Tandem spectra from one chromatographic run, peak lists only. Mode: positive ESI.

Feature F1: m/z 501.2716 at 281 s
129.069; 7%
130.069; 5%
156.082; 11%
183.092; 32%
184.076; 100%
185.077; 10%
185.108; 6%
194.064; 4%
213.106; 3%
213.127; 4%
315.170; 8%
342.181; 28%
343.187; 6%
501.270; 43%

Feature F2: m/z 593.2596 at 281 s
215.158; 14%
232.110; 37%
259.122; 50%
260.106; 75%
261.111; 22%
271.146; 14%
345.184; 45%
372.819; 16%
391.211; 20%
434.167; 28%
470.265; 53%
590.385; 17%
591.328; 18%
593.264; 100%

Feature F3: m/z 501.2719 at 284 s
130.066; 3%
141.101; 3%
156.081; 11%
170.059; 3%
183.092; 26%
184.075; 100%
185.079; 13%
211.086; 3%
301.152; 3%
315.171; 12%
316.171; 4%
325.154; 3%
342.182; 29%
501.270; 43%

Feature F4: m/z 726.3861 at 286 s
180.100; 42%
305.192; 18%
344.165; 13%
416.196; 36%
430.266; 20%
431.278; 30%
541.284; 37%
542.285; 17%
599.288; 22%
600.294; 20%
647.972; 11%
666.368; 14%
724.372; 23%
726.391; 100%

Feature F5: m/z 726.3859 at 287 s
126.090; 13%
180.100; 32%
293.189; 19%
305.188; 19%
416.195; 41%
430.271; 20%
431.267; 11%
432.277; 11%
541.280; 35%
542.286; 12%
601.302; 16%
667.368; 11%
709.372; 14%
726.386; 100%

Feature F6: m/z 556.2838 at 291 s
131.089; 9%
136.120; 9%
166.087; 24%
168.107; 8%
246.094; 43%
264.109; 26%
266.119; 19%
413.184; 12%
414.185; 10%
431.193; 12%
432.204; 10%
553.301; 12%
554.343; 12%
556.281; 100%

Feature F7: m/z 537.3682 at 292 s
126.091; 14%
171.114; 15%
441.333; 25%
457.331; 28%
458.320; 15%
459.349; 35%
460.347; 16%
463.285; 10%
480.092; 11%
482.314; 12%
521.370; 13%
534.333; 15%
535.329; 12%
537.362; 100%

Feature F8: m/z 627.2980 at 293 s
124.083; 21%
133.085; 29%
343.167; 31%
344.173; 44%
345.178; 89%
407.098; 20%
409.091; 22%
470.267; 82%
471.273; 23%
532.183; 46%
593.335; 40%
595.346; 100%
596.350; 47%
624.035; 68%

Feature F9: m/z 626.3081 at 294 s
89.058; 10%
102.068; 10%
133.086; 22%
345.180; 35%
346.184; 11%
407.092; 11%
470.267; 33%
471.265; 13%
532.178; 18%
593.329; 9%
595.348; 71%
596.352; 26%
623.030; 100%
624.036; 30%

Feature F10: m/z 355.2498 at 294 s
81.068; 7%
86.099; 7%
89.104; 7%
173.131; 8%
178.119; 6%
196.097; 7%
207.140; 7%
253.135; 7%
257.190; 7%
279.803; 7%
292.100; 6%
314.309; 6%
349.200; 8%
355.246; 100%

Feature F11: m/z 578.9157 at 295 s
147.044; 24%
181.066; 6%
189.091; 11%
217.921; 9%
237.055; 21%
265.050; 51%
266.053; 9%
297.126; 7%
372.821; 100%
373.825; 6%
391.954; 34%
560.904; 45%
561.906; 8%
578.917; 17%

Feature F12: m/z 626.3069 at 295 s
133.086; 11%
285.157; 6%
344.175; 8%
345.181; 23%
372.824; 7%
470.265; 19%
532.180; 13%
536.172; 6%
541.008; 11%
593.332; 10%
595.349; 38%
596.355; 9%
623.033; 100%
624.033; 30%

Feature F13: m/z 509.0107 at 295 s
97.100; 6%
99.083; 6%
119.087; 6%
158.030; 6%
165.084; 9%
246.924; 56%
253.190; 6%
304.930; 100%
305.937; 19%
413.301; 6%
437.033; 7%
506.254; 16%
507.258; 36%
509.005; 6%

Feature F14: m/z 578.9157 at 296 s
147.043; 26%
189.091; 18%
217.921; 12%
237.055; 19%
245.916; 5%
265.049; 63%
266.053; 10%
372.821; 100%
373.827; 8%
391.953; 31%
392.957; 6%
560.904; 58%
561.907; 10%
578.917; 22%

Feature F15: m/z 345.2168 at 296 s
146.058; 9%
147.062; 8%
170.061; 6%
172.038; 6%
182.058; 5%
184.075; 13%
185.071; 10%
186.081; 5%
199.087; 8%
207.076; 5%
219.076; 15%
284.199; 11%
285.197; 38%
345.217; 100%

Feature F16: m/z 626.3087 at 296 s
180.101; 9%
345.182; 50%
346.185; 13%
363.102; 8%
407.094; 13%
409.090; 11%
470.266; 51%
471.269; 13%
532.178; 20%
534.172; 14%
595.349; 71%
596.350; 30%
623.034; 100%
624.035; 22%

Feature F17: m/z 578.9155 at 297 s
147.043; 34%
148.047; 6%
189.090; 15%
217.921; 8%
237.053; 15%
265.049; 52%
266.052; 12%
372.822; 100%
373.824; 7%
391.954; 28%
518.864; 6%
560.903; 49%
561.916; 8%
578.919; 21%

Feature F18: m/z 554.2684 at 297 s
117.094; 8%
205.064; 8%
248.111; 66%
249.114; 10%
250.123; 8%
271.142; 7%
341.165; 13%
401.192; 47%
402.194; 9%
430.245; 7%
494.239; 8%
551.276; 18%
552.340; 10%
554.269; 100%

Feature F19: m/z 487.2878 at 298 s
126.094; 4%
211.124; 5%
256.224; 5%
263.122; 7%
293.184; 5%
337.217; 4%
341.098; 4%
343.130; 4%
377.253; 4%
429.285; 4%
433.276; 4%
471.310; 4%
485.302; 7%
487.289; 100%

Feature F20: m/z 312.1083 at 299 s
218.061; 7%
220.077; 21%
230.066; 8%
247.159; 7%
251.043; 6%
254.037; 9%
255.115; 6%
260.108; 11%
264.050; 6%
279.073; 59%
280.077; 8%
294.101; 14%
310.241; 6%
312.108; 100%

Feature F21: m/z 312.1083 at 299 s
126.061; 7%
147.111; 7%
202.035; 8%
209.116; 7%
217.062; 8%
218.060; 9%
220.996; 16%
237.109; 7%
246.080; 15%
260.110; 18%
264.053; 10%
279.074; 21%
294.101; 21%
312.111; 100%

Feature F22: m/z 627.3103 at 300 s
166.086; 13%
271.144; 14%
345.181; 87%
346.181; 15%
407.093; 25%
409.097; 16%
470.262; 61%
532.179; 33%
533.180; 16%
536.175; 26%
595.349; 100%
596.356; 35%
624.031; 53%
625.352; 17%

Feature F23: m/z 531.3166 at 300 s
140.066; 3%
161.097; 4%
173.132; 3%
292.180; 4%
294.190; 3%
315.138; 4%
355.259; 3%
473.316; 5%
509.229; 4%
513.296; 4%
528.342; 4%
529.279; 4%
529.332; 6%
531.314; 100%

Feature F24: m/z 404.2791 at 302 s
143.084; 12%
159.115; 13%
169.103; 10%
195.116; 8%
199.149; 14%
209.130; 10%
322.252; 68%
340.264; 19%
350.245; 22%
351.241; 9%
368.256; 32%
386.270; 100%
387.276; 23%
404.281; 66%

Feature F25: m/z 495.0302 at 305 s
131.048; 7%
221.060; 14%
222.064; 4%
234.069; 7%
246.925; 26%
249.056; 7%
262.061; 16%
263.067; 5%
304.930; 100%
305.934; 11%
308.069; 16%
477.020; 67%
478.022; 13%
495.030; 15%

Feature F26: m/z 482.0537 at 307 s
205.065; 5%
221.060; 7%
222.066; 14%
246.925; 77%
248.082; 6%
249.051; 5%
250.063; 51%
251.065; 10%
290.951; 100%
291.954; 19%
294.091; 16%
376.965; 9%
463.041; 71%
464.041; 8%

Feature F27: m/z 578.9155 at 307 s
189.087; 8%
217.921; 15%
237.056; 10%
263.069; 9%
265.049; 51%
372.820; 100%
389.979; 11%
390.944; 13%
391.953; 30%
516.883; 16%
560.903; 52%
561.907; 17%
577.368; 8%
578.911; 27%

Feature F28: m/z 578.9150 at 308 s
209.055; 16%
237.053; 24%
265.049; 80%
372.821; 100%
373.822; 27%
391.957; 33%
392.965; 20%
436.763; 13%
560.908; 73%
561.902; 21%
576.336; 25%
576.374; 15%
577.345; 19%
578.922; 41%

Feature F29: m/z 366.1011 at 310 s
204.046; 8%
215.765; 6%
261.106; 63%
262.106; 22%
278.067; 80%
279.068; 15%
287.116; 7%
289.046; 12%
303.059; 7%
319.093; 82%
320.095; 49%
321.099; 12%
364.298; 8%
366.102; 100%

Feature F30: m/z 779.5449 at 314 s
147.117; 8%
307.243; 6%
309.258; 7%
325.253; 45%
326.256; 11%
335.237; 6%
353.248; 19%
355.262; 9%
371.258; 100%
372.262; 28%
373.272; 13%
389.269; 90%
390.272; 24%
391.283; 21%

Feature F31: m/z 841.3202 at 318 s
108.079; 7%
166.087; 10%
168.102; 15%
180.102; 64%
287.175; 12%
293.182; 7%
305.187; 32%
371.258; 7%
413.304; 8%
417.337; 8%
430.270; 100%
431.273; 30%
457.331; 12%
841.317; 10%

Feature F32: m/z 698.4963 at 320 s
221.088; 3%
246.824; 3%
270.245; 4%
310.235; 100%
311.237; 18%
411.198; 4%
411.251; 57%
412.252; 18%
413.264; 12%
414.268; 4%
597.450; 3%
677.298; 3%
695.404; 4%
698.487; 5%

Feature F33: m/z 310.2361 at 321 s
158.098; 4%
172.940; 3%
175.120; 4%
195.987; 4%
200.841; 3%
202.101; 4%
216.113; 3%
225.133; 3%
253.101; 4%
275.203; 3%
276.730; 3%
286.166; 4%
308.221; 3%
310.236; 100%

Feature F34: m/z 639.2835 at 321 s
349.109; 7%
380.152; 8%
395.177; 13%
413.191; 46%
414.190; 21%
438.162; 10%
439.168; 61%
440.171; 15%
441.169; 7%
514.201; 38%
515.196; 10%
637.263; 6%
637.367; 7%
639.283; 100%

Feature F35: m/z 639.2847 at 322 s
187.106; 12%
293.184; 13%
301.146; 17%
395.181; 12%
413.188; 71%
414.190; 34%
439.169; 90%
439.218; 15%
440.136; 15%
440.175; 26%
514.197; 68%
515.204; 43%
636.435; 13%
639.279; 100%

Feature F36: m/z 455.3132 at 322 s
122.104; 5%
132.967; 6%
151.073; 5%
199.174; 5%
213.129; 5%
293.193; 5%
301.224; 6%
344.273; 5%
413.261; 5%
418.347; 6%
453.275; 8%
453.307; 11%
453.811; 5%
455.311; 100%

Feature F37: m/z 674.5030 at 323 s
99.084; 23%
135.082; 21%
143.083; 31%
175.130; 32%
177.111; 24%
223.145; 23%
271.134; 24%
303.172; 23%
547.642; 24%
555.252; 32%
567.942; 26%
654.396; 24%
657.482; 41%
674.499; 100%

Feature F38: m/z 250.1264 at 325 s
105.067; 4%
153.094; 4%
174.137; 5%
176.014; 4%
178.037; 5%
205.157; 3%
206.064; 23%
206.759; 3%
207.070; 14%
218.090; 4%
220.075; 12%
220.132; 4%
233.161; 6%
250.126; 100%

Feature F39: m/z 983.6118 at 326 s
180.103; 6%
488.305; 7%
504.363; 6%
506.329; 17%
507.334; 6%
548.336; 10%
565.317; 7%
566.349; 100%
567.347; 22%
630.154; 6%
689.416; 11%
691.429; 71%
692.438; 34%
983.615; 10%

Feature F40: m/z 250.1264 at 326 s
98.983; 4%
137.070; 4%
189.159; 5%
191.072; 5%
192.045; 9%
206.068; 10%
207.067; 10%
219.072; 7%
220.082; 13%
221.088; 8%
234.078; 5%
250.125; 100%

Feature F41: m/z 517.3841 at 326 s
119.084; 12%
159.116; 8%
166.089; 8%
319.274; 7%
349.185; 7%
399.271; 8%
488.380; 10%
492.192; 8%
497.356; 8%
501.343; 9%
515.276; 10%
515.326; 11%
515.374; 11%
517.379; 100%

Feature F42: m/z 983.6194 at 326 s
180.100; 9%
299.144; 9%
506.327; 28%
531.336; 8%
548.335; 9%
549.338; 8%
564.357; 10%
566.351; 100%
567.355; 26%
631.409; 10%
691.428; 93%
692.431; 42%
693.444; 13%
859.479; 8%

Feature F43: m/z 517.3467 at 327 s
126.092; 20%
243.193; 8%
278.172; 10%
296.247; 9%
308.251; 10%
324.844; 9%
415.307; 9%
470.336; 9%
497.341; 11%
501.298; 12%
515.295; 11%
515.334; 18%
515.383; 49%
517.354; 100%

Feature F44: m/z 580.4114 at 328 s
159.129; 16%
180.104; 18%
189.161; 15%
286.132; 15%
393.332; 33%
395.340; 14%
437.317; 65%
438.303; 18%
455.322; 100%
456.330; 33%
563.321; 14%
578.289; 23%
578.385; 14%
580.410; 92%

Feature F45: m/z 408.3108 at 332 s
121.099; 4%
147.117; 5%
213.163; 7%
227.178; 7%
285.219; 6%
319.239; 9%
337.252; 26%
338.257; 14%
355.263; 100%
356.265; 23%
357.277; 10%
373.276; 61%
374.278; 15%
408.312; 61%

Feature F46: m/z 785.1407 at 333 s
184.072; 7%
281.084; 7%
355.259; 23%
357.279; 8%
362.080; 35%
373.275; 16%
382.083; 100%
383.085; 16%
384.085; 13%
404.063; 84%
422.074; 48%
423.080; 12%
447.238; 9%
472.020; 6%

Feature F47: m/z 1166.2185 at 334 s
362.079; 7%
382.083; 51%
383.087; 18%
384.089; 5%
404.066; 100%
405.066; 18%
406.066; 5%
422.074; 60%
423.081; 13%
424.085; 3%
782.642; 4%
785.138; 16%
786.133; 5%
837.139; 3%

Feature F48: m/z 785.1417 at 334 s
137.132; 11%
184.074; 13%
362.078; 46%
363.076; 15%
373.274; 20%
382.082; 100%
383.081; 25%
384.080; 15%
404.066; 69%
405.067; 16%
422.079; 74%
471.305; 12%
782.485; 13%
783.478; 13%

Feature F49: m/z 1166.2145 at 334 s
155.067; 4%
362.078; 5%
382.080; 27%
383.085; 5%
384.087; 8%
401.182; 4%
404.010; 4%
404.066; 100%
405.074; 17%
422.075; 44%
423.069; 17%
424.074; 4%
785.130; 15%
786.135; 9%

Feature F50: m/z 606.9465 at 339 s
217.922; 15%
221.059; 55%
222.063; 13%
245.917; 12%
247.074; 19%
249.052; 57%
372.821; 100%
375.958; 33%
376.966; 15%
416.849; 40%
544.909; 11%
588.938; 93%
589.938; 17%
606.946; 35%

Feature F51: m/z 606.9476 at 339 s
171.076; 5%
221.059; 29%
247.073; 8%
249.054; 43%
250.058; 5%
293.084; 5%
372.821; 69%
375.957; 20%
416.844; 34%
432.993; 5%
544.911; 7%
588.936; 100%
589.939; 21%
606.948; 30%

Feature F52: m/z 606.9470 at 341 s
217.917; 8%
221.060; 13%
247.079; 12%
249.055; 26%
372.823; 100%
374.944; 9%
375.951; 8%
416.854; 36%
462.202; 9%
539.272; 7%
588.935; 31%
589.929; 7%
604.934; 9%
606.950; 9%

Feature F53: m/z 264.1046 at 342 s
162.066; 5%
173.082; 6%
176.146; 4%
179.043; 6%
193.047; 5%
194.054; 11%
203.181; 6%
206.062; 34%
207.029; 5%
222.053; 5%
231.150; 11%
234.048; 6%
245.172; 6%
264.105; 100%

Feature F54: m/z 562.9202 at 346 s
131.047; 14%
193.063; 12%
221.061; 30%
249.056; 73%
372.820; 100%
373.828; 16%
374.945; 16%
375.957; 21%
544.859; 8%
544.910; 63%
545.917; 18%
546.914; 9%
561.332; 21%
562.914; 18%

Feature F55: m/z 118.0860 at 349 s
74.949; 7%
118.086; 100%

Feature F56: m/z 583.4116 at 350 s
126.093; 5%
325.252; 5%
378.311; 5%
396.326; 6%
440.315; 15%
441.295; 5%
441.317; 6%
456.316; 4%
458.327; 100%
459.328; 22%
460.328; 4%
565.392; 6%
581.393; 4%
583.411; 93%

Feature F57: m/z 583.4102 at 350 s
126.092; 4%
187.148; 2%
197.133; 2%
396.327; 6%
440.316; 13%
441.313; 5%
458.260; 2%
458.328; 84%
459.333; 21%
460.327; 2%
565.403; 5%
566.400; 3%
581.241; 2%
583.411; 100%

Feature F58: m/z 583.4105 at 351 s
126.091; 5%
195.149; 2%
196.133; 8%
396.324; 5%
440.317; 11%
441.320; 6%
458.325; 79%
459.331; 20%
460.333; 5%
503.403; 3%
546.360; 2%
565.401; 8%
566.404; 3%
583.412; 100%

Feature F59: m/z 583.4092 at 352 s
126.090; 7%
162.054; 4%
196.132; 6%
199.149; 3%
396.328; 6%
440.316; 10%
458.326; 57%
459.330; 25%
460.332; 7%
548.390; 3%
565.400; 7%
566.400; 4%
581.286; 4%
583.411; 100%

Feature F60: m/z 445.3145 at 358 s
119.086; 4%
137.095; 4%
149.094; 4%
153.059; 3%
165.090; 19%
191.115; 3%
193.122; 3%
203.178; 3%
333.092; 4%
371.232; 4%
442.847; 4%
443.299; 3%
443.363; 9%
445.312; 100%

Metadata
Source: Homo sapiens
Instrument: maXis impact HD
Study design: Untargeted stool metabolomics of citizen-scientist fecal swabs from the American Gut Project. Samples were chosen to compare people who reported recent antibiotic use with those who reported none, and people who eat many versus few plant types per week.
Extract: 90% ethanol-water
Material: stool (fecal swab)
Method: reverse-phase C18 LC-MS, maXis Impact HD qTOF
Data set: American Gut Phase 1 - Metabolomics
